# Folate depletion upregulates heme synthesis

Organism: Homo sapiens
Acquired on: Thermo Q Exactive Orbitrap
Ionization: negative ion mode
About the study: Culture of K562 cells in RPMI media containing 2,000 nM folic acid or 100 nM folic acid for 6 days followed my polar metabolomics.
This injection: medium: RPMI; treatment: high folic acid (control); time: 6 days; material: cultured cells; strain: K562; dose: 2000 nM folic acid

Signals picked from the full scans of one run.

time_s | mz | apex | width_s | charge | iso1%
148 | 355.067 | 2.5e5 | 11 | - | -
148 | 154.051 | 2.5e5 | 30 | - | -
148 | 281.041 | 2.0e5 | 15 | - | -
148 | 199.044 | 1.7e5 | 19 | - | -
148 | 307.126 | 1.4e5 | 21 | - | -
148 | 115.004 | 1.3e5 | 19 | - | -
148 | 271.065 | 1.2e5 | 19 | - | -
148 | 341.063 | 1.1e5 | 14 | - | -
148 | 235.036 | 1.1e5 | 10 | - | -
148 | 301.020 | 1.0e5 | 19 | - | -
148 | 137.035 | 9.4e4 | 13 | - | -
148 | 361.041 | 8.9e4 | 13 | - | -
148 | 263.067 | 8.5e4 | 17 | - | -
148 | 282.025 | 8.2e4 | 13 | - | -
149 | 239.020 | 5.9e5 | 12 | - | -
150 | 196.061 | 6.6e5 | 17 | - | -
150 | 314.051 | 5.7e5 | 25 | 1 | 16
150 | 123.020 | 4.1e5 | 13 | - | -
150 | 267.062 | 2.6e5 | 30 | - | -
150 | 259.009 | 2.4e5 | 9 | - | -
150 | 311.052 | 2.2e5 | 14 | 1 | 6
150 | 180.030 | 2.2e5 | 21 | - | -
150 | 173.057 | 1.9e5 | 11 | - | -
150 | 199.036 | 1.3e5 | 15 | - | -
150 | 135.056 | 1.1e5 | 9 | - | -
150 | 301.112 | 8.9e4 | 21 | - | -
150 | 275.066 | 8.5e4 | 11 | - | -
150 | 292.039 | 7.7e4 | 11 | - | -
151 | 541.081 | 8.5e4 | 6 | - | -
152 | 149.001 | 5.8e5 | 11 | - | -
152 | 231.051 | 4.6e5 | 13 | - | -
152 | 330.046 | 4.0e5 | 18 | - | -
152 | 300.036 | 3.5e5 | 25 | 1 | 12
152 | 197.009 | 3.4e5 | 15 | - | -
152 | 231.014 | 2.9e5 | 11 | - | -
152 | 362.073 | 2.1e5 | 28 | - | -
152 | 246.061 | 2.0e5 | 19 | - | -
152 | 171.012 | 1.9e5 | 9 | - | -
152 | 166.038 | 1.9e5 | 11 | - | -
152 | 390.068 | 1.9e5 | 13 | - | -
152 | 255.062 | 1.7e5 | 26 | - | -
152 | 251.031 | 1.7e5 | 9 | - | -
152 | 266.030 | 1.7e5 | 18 | - | -
152 | 381.068 | 1.2e5 | 12 | - | -
152 | 130.051 | 1.1e5 | 13 | - | -
152 | 275.056 | 1.1e5 | 11 | - | -
152 | 181.025 | 1.0e5 | 9 | - | -
152 | 278.048 | 8.1e4 | 9 | - | -
152 | 184.061 | 7.7e4 | 15 | - | -
154 | 244.083 | 2.8e5 | 19 | - | -
154 | 339.083 | 2.5e5 | 29 | - | -
154 | 245.130 | 1.4e5 | 5 | - | -
154 | 218.067 | 1.4e5 | 24 | - | -
154 | 240.023 | 7.9e4 | 9 | - | -
156 | 311.041 | 2.9e5 | 16 | 1 | 23
157 | 223.025 | 8.0e5 | 14 | - | -
157 | 297.025 | 6.8e5 | 12 | - | -
157 | 91.022 | 4.1e5 | 30 | - | -
157 | 247.045 | 3.7e5 | 12 | 1 | 22
157 | 130.998 | 2.6e5 | 28 | - | -
157 | 146.022 | 1.7e5 | 9 | - | -
157 | 164.035 | 1.4e5 | 28 | - | -
157 | 258.098 | 1.4e5 | 14 | - | -
157 | 280.046 | 1.2e5 | 19 | - | -
157 | 112.988 | 1.1e5 | 13 | - | -
157 | 748.532 | 1.0e5 | 19 | - | -
157 | 339.200 | 9.6e4 | 6 | - | -
157 | 260.041 | 8.7e4 | 13 | - | -
157 | 237.001 | 8.3e4 | 17 | - | -
157 | 140.983 | 8.3e4 | 9 | - | -
157 | 542.095 | 7.7e4 | 11 | - | -
158 | 543.059 | 1.4e5 | 12 | 1 | 20
159 | 152.983 | 4.2e5 | 17 | - | -
159 | 245.051 | 3.8e5 | 12 | - | -
159 | 73.029 | 3.2e5 | 13 | - | -
159 | 245.054 | 1.8e5 | 9 | - | -
159 | 229.029 | 1.8e5 | 10 | - | -
159 | 87.009 | 1.6e5 | 26 | - | -
159 | 245.073 | 1.5e5 | 15 | - | -
159 | 96.993 | 1.4e5 | 11 | - | -
159 | 130.023 | 1.4e5 | 13 | - | -
159 | 373.041 | 1.3e5 | 18 | - | -
159 | 151.999 | 1.3e5 | 15 | - | -
159 | 239.140 | 9.9e4 | 13 | - | -
159 | 173.045 | 9.6e4 | 13 | - | -
159 | 297.037 | 9.4e4 | 5 | - | -
160 | 371.060 | 3.0e5 | 19 | - | -
160 | 308.218 | 1.0e5 | 13 | - | -
161 | 261.061 | 6.9e5 | 27 | 1 | 14
161 | 206.991 | 6.6e5 | 15 | - | -
161 | 364.089 | 5.7e5 | 19 | 1 | 16
161 | 406.099 | 5.6e5 | 21 | 1 | 16
161 | 263.040 | 5.5e5 | 17 | 1 | 14
161 | 172.958 | 4.9e5 | 6 | - | -
161 | 345.046 | 4.9e5 | 14 | - | -
161 | 74.025 | 4.4e5 | 17 | - | -
161 | 323.062 | 3.9e5 | 19 | - | -
161 | 383.062 | 3.8e5 | 14 | - | -
161 | 175.025 | 3.7e5 | 15 | - | -
161 | 141.030 | 3.7e5 | 15 | - | -
161 | 357.046 | 3.7e5 | 12 | 1 | 9
161 | 186.017 | 3.1e5 | 13 | - | -
161 | 271.057 | 2.8e5 | 18 | - | -
161 | 491.067 | 2.7e5 | 10 | 1 | 17
161 | 459.058 | 2.6e5 | 9 | - | -
161 | 154.999 | 2.3e5 | 15 | - | -
161 | 529.063 | 2.3e5 | 9 | - | -
161 | 112.040 | 1.9e5 | 13 | - | -
161 | 125.012 | 1.9e5 | 17 | - | -
161 | 214.048 | 1.9e5 | 19 | - | -
161 | 126.033 | 1.7e5 | 9 | - | -
161 | 512.085 | 1.7e5 | 10 | - | -
161 | 136.004 | 1.5e5 | 13 | - | -
161 | 385.041 | 1.4e5 | 9 | - | -
161 | 497.054 | 1.4e5 | 8 | - | -
161 | 299.088 | 1.3e5 | 10 | - | -
161 | 135.945 | 1.2e5 | 26 | - | -
161 | 155.034 | 1.2e5 | 19 | - | -
161 | 227.067 | 1.2e5 | 24 | - | -
161 | 321.046 | 1.1e5 | 17 | - | -
161 | 345.094 | 1.1e5 | 11 | - | -
161 | 72.993 | 1.1e5 | 21 | - | -
161 | 101.052 | 9.7e4 | 9 | - | -
161 | 346.041 | 8.6e4 | 9 | - | -
161 | 333.065 | 8.5e4 | 15 | - | -
162 | 513.049 | 6.0e5 | 13 | 1 | 28
162 | 499.053 | 3.3e5 | 10 | 1 | 20
162 | 498.057 | 9.2e4 | 9 | - | -
163 | 154.014 | 4.4e5 | 17 | - | -
163 | 169.062 | 4.3e5 | 15 | - | -
163 | 206.039 | 3.8e5 | 26 | - | -
163 | 244.927 | 3.7e5 | 12 | - | -
163 | 245.006 | 2.7e5 | 10 | - | -
163 | 227.031 | 2.2e5 | 17 | - | -
163 | 127.040 | 1.6e5 | 13 | - | -
163 | 113.035 | 1.6e5 | 15 | - | -
163 | 83.014 | 1.6e5 | 11 | - | -
163 | 273.073 | 1.3e5 | 16 | - | -
163 | 169.098 | 1.3e5 | 21 | - | -
163 | 108.009 | 1.2e5 | 11 | - | -
163 | 248.973 | 1.2e5 | 9 | - | -
163 | 241.046 | 9.9e4 | 15 | - | -
163 | 149.994 | 8.4e4 | 13 | - | -
163 | 235.170 | 8.3e4 | 4 | - | -
164 | 308.208 | 8.7e4 | 15 | - | -
165 | 227.020 | 6.5e5 | 14 | - | -
165 | 138.020 | 6.2e5 | 17 | - | -
165 | 226.072 | 5.0e5 | 17 | 1 | 15
165 | 332.062 | 4.6e5 | 20 | - | -
165 | 323.088 | 4.3e5 | 20 | - | -
165 | 134.047 | 3.7e5 | 19 | - | -
165 | 98.025 | 2.9e5 | 19 | - | -
165 | 126.020 | 2.4e5 | 21 | - | -
165 | 233.103 | 2.3e5 | 17 | - | -
165 | 349.078 | 1.9e5 | 15 | - | -
165 | 191.046 | 1.7e5 | 17 | - | -
165 | 203.020 | 1.5e5 | 15 | - | -
165 | 402.068 | 1.3e5 | 18 | - | -
165 | 115.040 | 1.2e5 | 34 | - | -
165 | 253.035 | 1.1e5 | 15 | - | -
165 | 394.099 | 9.6e4 | 17 | - | -
165 | 251.067 | 9.5e4 | 19 | - | -
165 | 142.014 | 9.0e4 | 13 | - | -
165 | 233.155 | 8.4e4 | 41 | - | -
166 | 237.052 | 2.6e5 | 20 | - | -
166 | 371.026 | 1.3e5 | 18 | - | -
166 | 511.089 | 8.1e4 | 9 | - | -
167 | 82.030 | 4.0e5 | 17 | - | -
167 | 155.022 | 3.0e5 | 17 | - | -
167 | 94.030 | 2.9e5 | 19 | - | -
167 | 114.056 | 2.9e5 | 17 | - | -
167 | 204.051 | 2.3e5 | 26 | - | -
167 | 177.077 | 2.1e5 | 11 | - | -
167 | 235.046 | 2.1e5 | 14 | - | -
167 | 79.006 | 1.9e5 | 15 | - | -
167 | 318.065 | 1.7e5 | 16 | - | -
167 | 113.012 | 1.7e5 | 17 | - | -
167 | 208.061 | 1.6e5 | 13 | - | -
167 | 256.059 | 1.6e5 | 6 | - | -
167 | 357.058 | 1.6e5 | 15 | - | -
167 | 144.030 | 1.2e5 | 9 | - | -
167 | 365.073 | 1.2e5 | 15 | - | -
167 | 146.046 | 1.2e5 | 9 | - | -
167 | 264.072 | 1.1e5 | 6 | - | -
167 | 87.045 | 1.0e5 | 24 | - | -
167 | 249.051 | 9.9e4 | 13 | - | -
167 | 306.046 | 9.5e4 | 13 | - | -
167 | 71.014 | 8.0e4 | 13 | - | -
169 | 158.046 | 3.5e5 | 21 | - | -
169 | 152.035 | 3.4e5 | 13 | - | -
169 | 214.072 | 2.5e5 | 15 | - | -
169 | 197.045 | 2.4e5 | 13 | - | -
169 | 239.067 | 1.8e5 | 25 | - | -
169 | 110.025 | 1.7e5 | 24 | - | -
169 | 200.056 | 1.6e5 | 17 | - | -
169 | 137.035 | 1.1e5 | 9 | - | -
169 | 324.092 | 9.5e4 | 11 | - | -
169 | 139.999 | 9.2e4 | 15 | - | -
169 | 227.056 | 8.6e4 | 11 | - | -
169 | 223.036 | 7.9e4 | 13 | - | -
